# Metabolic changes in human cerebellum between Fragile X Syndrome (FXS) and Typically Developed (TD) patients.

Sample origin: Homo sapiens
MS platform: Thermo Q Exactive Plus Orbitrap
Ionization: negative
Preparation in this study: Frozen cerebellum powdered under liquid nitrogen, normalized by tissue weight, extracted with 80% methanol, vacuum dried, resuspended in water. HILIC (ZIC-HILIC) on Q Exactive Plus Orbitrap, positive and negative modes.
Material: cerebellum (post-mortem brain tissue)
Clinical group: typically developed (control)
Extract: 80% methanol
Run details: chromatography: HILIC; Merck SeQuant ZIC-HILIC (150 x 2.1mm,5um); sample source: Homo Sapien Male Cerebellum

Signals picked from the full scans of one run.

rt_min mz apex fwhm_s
8.30 429.957 1.1e5 9
8.30 251.018 5.9e4 9
8.30 431.952 5.5e4 9
8.30 624.067 2.2e4 6
8.30 396.006 2.1e4 9
8.32 291.953 1.4e5 16
8.32 145.065 1.2e5 13
8.32 272.956 1.0e5 10
8.32 125.006 1.0e5 12
8.32 111.008 7.5e4 25
8.32 145.068 6.6e4 9
8.32 113.034 6.2e4 29
8.32 430.954 5.8e4 7
8.32 576.954 5.7e4 9
8.32 276.948 4.7e4 11
8.32 125.003 4.6e4 14
8.32 241.917 4.4e4 9
8.32 317.992 4.1e4 13
8.32 253.031 3.7e4 8
8.32 308.956 3.5e4 14
8.32 253.002 2.8e4 10
8.32 304.932 2.6e4 10
8.32 171.946 2.6e4 13
8.32 233.191 2.4e4 8
8.32 540.054 2.2e4 16
8.32 250.026 2.2e4 9
8.32 257.948 2.0e4 7
8.32 322.022 5.1e4 10
8.34 76.969 8.6e4 137
8.34 226.996 5.9e4 17
8.34 83.013 4.3e4 16
8.34 335.943 4.1e4 17
8.34 370.929 3.6e4 13
8.34 592.928 3.0e4 9
8.34 183.138 2.7e4 20
8.34 327.992 2.5e4 13
8.34 107.049 2.3e4 12
8.34 197.154 2.1e4 13
8.34 111.044 2.1e4 9
8.34 466.124 1.8e5 16
